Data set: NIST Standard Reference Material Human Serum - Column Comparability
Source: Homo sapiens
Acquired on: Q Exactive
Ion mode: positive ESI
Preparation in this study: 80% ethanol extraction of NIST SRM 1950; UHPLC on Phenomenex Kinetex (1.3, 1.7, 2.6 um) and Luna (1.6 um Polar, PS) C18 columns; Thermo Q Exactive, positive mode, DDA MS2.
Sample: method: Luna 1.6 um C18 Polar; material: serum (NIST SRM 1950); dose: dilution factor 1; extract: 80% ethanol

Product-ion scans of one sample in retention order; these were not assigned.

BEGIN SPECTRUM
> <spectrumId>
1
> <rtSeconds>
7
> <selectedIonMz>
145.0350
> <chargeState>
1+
#m/z Intensity
56.9652 4
62.9293 3
84.9597 100
85.9631 3
97.0075 6
100.1120 2
102.9702 29
118.9673 1
120.9807 22
121.9660 17
122.0191 68
135.0074 1
138.9911 3
145.0349 1
END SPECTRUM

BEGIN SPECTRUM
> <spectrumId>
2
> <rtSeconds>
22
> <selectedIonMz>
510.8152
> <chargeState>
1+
#m/z Intensity
80.9478 22
82.9448 11
96.9216 94
98.9188 36
122.0710 2
160.0352 7
162.0135 13
162.0500 100
163.0533 3
164.0290 5
212.9743 3
212.9987 2
214.0066 2
214.8354 2
220.0665 4
271.9648 3
274.9333 2
277.9676 6
302.2737 2
376.6939 2
END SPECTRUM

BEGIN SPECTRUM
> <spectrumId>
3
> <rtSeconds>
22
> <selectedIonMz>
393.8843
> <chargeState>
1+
#m/z Intensity
57.9446 1
80.9479 13
82.9449 5
96.9217 41
98.9189 12
126.0791 1
160.0345 7
162.0141 13
162.0500 100
163.0535 4
208.8910 1
212.9970 1
214.0063 2
220.0674 6
234.9824 1
277.9659 2
END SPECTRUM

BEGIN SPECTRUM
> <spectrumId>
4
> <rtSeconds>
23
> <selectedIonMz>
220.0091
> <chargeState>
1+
#m/z Intensity
62.9821 2
80.9479 3
82.9449 12
84.0443 1
90.0548 2
90.9765 3
132.9870 6
144.1018 5
159.0503 3
160.0341 1
162.0137 18
162.0500 100
163.0532 3
177.0608 8
203.0537 1
END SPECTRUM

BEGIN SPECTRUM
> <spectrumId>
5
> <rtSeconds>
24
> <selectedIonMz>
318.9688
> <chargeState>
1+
#m/z Intensity
62.9821 2
80.9479 100
82.9449 18
132.9873 6
135.0027 61
136.0067 1
138.0525 1
138.9063 21
140.9035 2
150.0140 6
150.9764 15
154.9695 2
191.0399 5
194.0219 16
200.0382 1
200.8594 2
200.9751 1
203.0522 88
204.0561 2
212.9721 2
228.9734 1
238.9498 1
246.9738 1
262.0686 1
264.9847 2
273.0307 2
END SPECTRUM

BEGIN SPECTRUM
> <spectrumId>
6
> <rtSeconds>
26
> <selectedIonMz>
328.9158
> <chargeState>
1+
#m/z Intensity
80.9479 100
82.9449 5
96.9216 7
135.0027 13
150.9770 1
160.0347 1
203.0522 9
212.9751 3
212.9995 15
214.0052 1
234.9812 35
270.9577 3
292.9395 4
END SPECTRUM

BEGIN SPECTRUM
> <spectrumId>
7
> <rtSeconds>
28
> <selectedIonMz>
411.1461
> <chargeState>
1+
#m/z Intensity
74.8880 2
80.9479 23
82.9450 4
91.0485 2
135.0025 13
174.0136 36
176.0656 76
177.0693 3
203.0518 45
204.0611 2
226.0449 76
227.0489 11
231.0837 100
231.9723 8
232.0878 4
233.0497 2
234.9818 4
END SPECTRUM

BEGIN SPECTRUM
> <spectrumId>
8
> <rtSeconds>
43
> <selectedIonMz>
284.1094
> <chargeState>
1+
#m/z Intensity
151.0613 100
152.0655 13
284.1098 17
END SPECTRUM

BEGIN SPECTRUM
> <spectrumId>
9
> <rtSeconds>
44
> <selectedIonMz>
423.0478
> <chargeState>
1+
#m/z Intensity
56.9570 2
116.9278 3
134.0600 24
140.0679 33
179.8651 3
224.0003 100
225.0033 3
242.0106 4
294.0078 4
313.1535 4
348.7515 3
END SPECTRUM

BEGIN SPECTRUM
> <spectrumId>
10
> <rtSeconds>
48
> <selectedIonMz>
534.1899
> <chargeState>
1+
#m/z Intensity
53.0323 1
56.9651 5
120.0806 7
166.0858 3
167.8924 2
178.0539 14
183.0336 3
196.0643 6
201.0435 2
204.0333 2
222.0436 61
223.0494 2
240.0540 34
325.0045 2
351.1009 2
369.1120 100
370.1153 9
387.1223 10
491.9358 2
END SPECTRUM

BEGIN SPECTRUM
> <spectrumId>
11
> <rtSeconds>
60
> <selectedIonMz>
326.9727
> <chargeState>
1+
#m/z Intensity
52.0472 2
59.0884 3
193.9907 4
211.9998 3
221.9852 6
224.0004 47
239.9952 15
285.9476 11
303.9562 100
321.9666 22
END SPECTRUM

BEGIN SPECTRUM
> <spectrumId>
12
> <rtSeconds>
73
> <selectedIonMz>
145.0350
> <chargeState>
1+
#m/z Intensity
56.9651 4
62.9293 2
84.9597 100
85.0283 1
85.9630 3
86.9558 1
97.0075 8
100.0216 2
100.1120 9
102.9701 36
103.9556 1
104.0087 1
116.9722 1
118.9670 1
120.9806 24
121.9660 9
122.0191 77
135.0076 2
138.9910 3
145.0351 2
END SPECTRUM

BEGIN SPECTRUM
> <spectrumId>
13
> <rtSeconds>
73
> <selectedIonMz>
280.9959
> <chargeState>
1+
#m/z Intensity
84.9599 4
130.0503 4
174.9687 4
180.0641 12
201.9027 2
234.9901 2
243.1786 3
253.0013 37
259.0624 3
271.0119 100
272.0128 5
280.9967 3
END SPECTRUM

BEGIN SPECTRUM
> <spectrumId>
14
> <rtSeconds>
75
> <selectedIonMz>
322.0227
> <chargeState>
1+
#m/z Intensity
66.0527 4
81.9908 3
93.1186 4
133.1005 4
180.0641 9
237.2709 4
244.2084 4
246.0213 4
246.9524 4
253.0016 28
271.0118 100
280.9964 24
289.0224 7
299.0068 8
END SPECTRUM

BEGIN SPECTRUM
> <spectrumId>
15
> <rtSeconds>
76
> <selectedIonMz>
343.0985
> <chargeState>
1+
#m/z Intensity
62.0507 6
75.9170 5
104.9186 6
106.1003 7
110.0711 7
129.0768 6
163.0338 100
189.9359 6
192.9108 10
210.9222 9
220.9049 10
238.9169 8
240.2320 7
292.9635 8
310.9734 10
END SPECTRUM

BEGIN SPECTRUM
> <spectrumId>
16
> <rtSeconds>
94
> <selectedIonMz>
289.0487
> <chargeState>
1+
#m/z Intensity
56.9652 5
84.9598 18
90.9766 17
93.8768 3
146.8317 4
173.9694 3
174.0206 4
185.0118 6
192.0329 15
192.9111 15
215.0479 4
217.0648 16
220.9058 6
237.9066 8
238.9146 5
243.0439 7
248.9006 22
248.9731 5
250.7352 4
261.0540 100
262.0589 7
266.9102 26
279.0638 53
END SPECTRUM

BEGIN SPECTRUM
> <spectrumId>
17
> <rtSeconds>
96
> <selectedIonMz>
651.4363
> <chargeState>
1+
#m/z Intensity
188.0699 8
261.0546 100
279.0656 28
430.1075 8
431.1104 6
447.1355 70
448.1414 10
523.0549 7
559.2233 8
END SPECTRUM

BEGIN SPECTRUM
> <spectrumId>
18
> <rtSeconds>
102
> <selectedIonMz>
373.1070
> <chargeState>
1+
#m/z Intensity
56.9654 4
70.0429 2
174.0235 3
192.0336 15
192.9108 5
217.0655 19
220.9064 6
222.0440 3
235.0755 10
238.9165 11
261.0544 100
262.0583 5
279.0640 39
284.0702 4
332.9553 10
350.9698 11
END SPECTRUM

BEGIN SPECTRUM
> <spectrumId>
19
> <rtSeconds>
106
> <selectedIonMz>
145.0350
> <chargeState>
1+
#m/z Intensity
56.9652 4
62.9294 1
84.9597 100
85.9631 2
86.9558 1
97.0076 7
102.9702 34
104.0087 1
118.0650 6
120.9807 22
121.9660 10
122.0191 62
123.0227 1
135.0073 2
138.9912 3
145.0353 2
END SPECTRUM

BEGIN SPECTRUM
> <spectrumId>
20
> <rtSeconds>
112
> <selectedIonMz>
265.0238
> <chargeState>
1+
#m/z Intensity
84.9598 25
102.9699 7
145.1343 8
180.8513 7
219.0193 9
252.8688 8
255.0400 100
END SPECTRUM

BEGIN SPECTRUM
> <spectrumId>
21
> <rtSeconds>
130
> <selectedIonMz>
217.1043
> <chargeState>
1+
#m/z Intensity
51.8997 6
70.9209 6
84.1194 6
157.0257 17
194.9439 77
214.0847 7
217.1047 100
END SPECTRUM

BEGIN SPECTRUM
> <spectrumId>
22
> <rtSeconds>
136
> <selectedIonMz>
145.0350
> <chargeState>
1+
#m/z Intensity
56.9651 4
62.9294 1
84.9597 100
85.9630 2
97.0076 7
102.9701 33
103.9555 1
104.0086 1
118.9670 1
120.9807 24
121.9660 10
122.0191 69
125.9860 1
135.0075 2
138.9909 3
145.0353 2
END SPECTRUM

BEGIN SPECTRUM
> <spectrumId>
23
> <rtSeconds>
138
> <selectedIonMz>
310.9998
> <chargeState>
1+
#m/z Intensity
178.0177 8
180.0335 14
188.0070 8
196.0283 13
198.0439 30
224.0224 100
242.0339 38
287.9837 84
305.9951 35
END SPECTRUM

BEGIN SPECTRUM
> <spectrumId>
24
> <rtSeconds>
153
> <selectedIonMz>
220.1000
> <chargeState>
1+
#m/z Intensity
63.9295 5
73.0650 100
90.9766 55
122.1122 6
174.9852 7
208.1812 7
220.0995 10
END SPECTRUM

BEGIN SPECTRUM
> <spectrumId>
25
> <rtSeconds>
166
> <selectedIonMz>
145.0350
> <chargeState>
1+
#m/z Intensity
56.9652 5
62.9295 2
84.9597 100
85.9631 2
97.0075 7
99.0437 1
102.9701 34
103.9555 1
104.0085 1
116.9718 1
118.9673 2
120.0235 1
120.9807 24
121.9660 11
122.0191 73
123.0225 2
135.0077 2
138.9912 3
145.0359 1
END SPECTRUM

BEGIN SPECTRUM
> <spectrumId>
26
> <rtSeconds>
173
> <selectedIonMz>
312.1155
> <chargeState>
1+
#m/z Intensity
54.9270 6
84.9597 16
102.0391 7
148.1173 8
192.9107 15
210.9212 29
226.0314 12
248.9008 49
266.9111 32
269.0734 29
288.9278 33
312.1155 100
END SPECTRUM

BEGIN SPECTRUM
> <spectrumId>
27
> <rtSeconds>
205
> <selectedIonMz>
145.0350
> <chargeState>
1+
#m/z Intensity
56.9652 4
62.9293 4
81.0143 2
84.9597 89
85.9631 2
90.0196 1
97.0076 9
100.1121 1
102.9701 28
103.9555 2
104.0085 2
120.9807 19
121.9660 29
122.0191 100
135.0075 2
138.9912 3
145.0352 3
END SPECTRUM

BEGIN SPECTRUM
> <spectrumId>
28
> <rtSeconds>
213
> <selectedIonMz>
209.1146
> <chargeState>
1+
#m/z Intensity
50.0243 3
52.0539 3
84.9596 100
85.9630 6
102.9699 28
107.0489 3
120.9807 6
125.0711 7
125.9859 5
136.0368 3
143.9966 41
144.9999 5
149.0599 18
157.9925 4
162.0071 5
186.9642 5
209.1139 48
END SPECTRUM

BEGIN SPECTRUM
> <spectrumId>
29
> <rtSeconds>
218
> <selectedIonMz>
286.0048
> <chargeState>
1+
#m/z Intensity
56.9652 2
86.0963 2
107.0489 1
151.9254 1
162.0009 1
163.0068 2
165.9934 2
180.9942 2
181.0168 30
183.0325 6
184.0042 7
199.0275 100
200.0313 2
201.0435 5
217.0389 17
222.0212 6
222.0415 1
244.9783 8
262.9890 57
263.9909 1
280.9994 54
282.0023 1
286.0060 3
END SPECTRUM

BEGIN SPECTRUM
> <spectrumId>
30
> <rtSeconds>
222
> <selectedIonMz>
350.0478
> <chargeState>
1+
#m/z Intensity
56.9652 1
90.9765 3
142.9670 2
163.0058 3
181.0169 31
184.0046 6
199.0275 87
200.0323 2
201.0435 3
217.0383 13
244.9777 11
262.9891 87
263.9921 2
267.9943 2
280.9994 100
286.0053 19
299.0088 3
304.0152 19
308.9666 2
END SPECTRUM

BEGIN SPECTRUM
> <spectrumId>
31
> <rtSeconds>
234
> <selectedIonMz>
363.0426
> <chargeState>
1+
#m/z Intensity
84.9597 5
180.0448 6
198.0548 6
208.0392 25
226.0499 15
231.9943 2
271.0858 3
278.0107 1
285.0648 1
289.0962 4
317.0353 10
335.0477 30
336.0490 2
344.0533 5
353.0588 100
354.0609 9
363.0432 58
END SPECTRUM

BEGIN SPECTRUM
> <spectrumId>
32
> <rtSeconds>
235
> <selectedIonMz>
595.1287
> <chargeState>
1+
#m/z Intensity
96.8773 6
111.9196 5
203.2016 6
237.1133 7
237.1401 7
279.0914 6
317.0464 100
353.0554 9
371.0704 13
374.0698 8
430.6926 6
465.0861 7
485.3069 10
END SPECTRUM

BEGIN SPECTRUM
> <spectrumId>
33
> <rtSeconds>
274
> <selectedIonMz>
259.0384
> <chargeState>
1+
#m/z Intensity
56.9654 6
74.0026 1
74.9660 1
75.0066 1
78.9014 1
83.0780 2
84.9597 2
98.1351 1
146.9862 1
151.0069 2
169.0166 11
187.0274 16
194.9961 21
213.0069 100
214.0107 9
231.0178 19
END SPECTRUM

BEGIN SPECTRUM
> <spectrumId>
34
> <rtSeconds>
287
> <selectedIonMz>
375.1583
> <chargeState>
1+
#m/z Intensity
96.0443 1
133.0757 1
148.0503 29
148.0867 7
149.0543 4
176.0817 100
177.0853 21
178.0874 2
375.1585 30
END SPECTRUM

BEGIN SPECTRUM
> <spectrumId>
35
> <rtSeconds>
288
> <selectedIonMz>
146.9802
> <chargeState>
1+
#m/z Intensity
56.9651 1
64.9276 16
64.9550 2
76.0154 2
83.0128 3
84.0444 2
84.0811 2
84.9596 12
88.9526 5
91.9260 2
97.0076 8
101.9203 1
102.9702 7
102.9898 2
105.9538 6
120.9810 3
122.0193 8
123.0227 3
123.9643 100
124.0148 47
142.0256 6
146.9813 3
END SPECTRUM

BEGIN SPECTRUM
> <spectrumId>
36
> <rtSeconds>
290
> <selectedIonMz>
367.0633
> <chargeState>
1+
#m/z Intensity
53.0702 4
70.9225 4
84.1126 4
90.9767 19
121.1451 4
167.0833 4
168.9505 4
172.9435 8
182.9964 10
201.0068 51
219.0175 22
264.9694 22
282.9807 7
321.0313 100
339.0414 75
344.0498 8
END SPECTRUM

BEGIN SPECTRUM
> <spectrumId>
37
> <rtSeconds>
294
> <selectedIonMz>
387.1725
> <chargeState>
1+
#m/z Intensity
51.9926 3
107.8473 3
158.1173 8
221.1071 15
222.1109 15
253.0792 9
254.0820 28
255.0744 100
256.0778 31
281.0916 18
387.1744 30
END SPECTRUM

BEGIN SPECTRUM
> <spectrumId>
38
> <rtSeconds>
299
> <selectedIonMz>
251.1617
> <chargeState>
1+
#m/z Intensity
80.9479 9
82.1047 6
84.9600 6
191.0690 7
229.0748 85
232.9268 6
247.0857 49
251.1616 100
END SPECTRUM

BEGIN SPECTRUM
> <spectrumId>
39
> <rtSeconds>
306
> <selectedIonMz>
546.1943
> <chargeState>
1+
#m/z Intensity
79.0000 7
142.0259 7
159.8877 7
172.9427 28
190.9534 35
213.9699 7
337.2132 8
361.1671 7
441.1261 75
442.1306 8
459.1351 100
477.1471 9
495.1589 8
END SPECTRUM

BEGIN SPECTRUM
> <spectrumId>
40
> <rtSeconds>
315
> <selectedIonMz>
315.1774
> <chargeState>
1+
#m/z Intensity
58.9232 2
85.0282 2
95.0864 2
125.8887 2
149.0592 9
200.9032 2
232.9275 9
246.0438 20
250.8614 2
250.9006 4
250.9400 4
264.0538 4
315.1772 100
END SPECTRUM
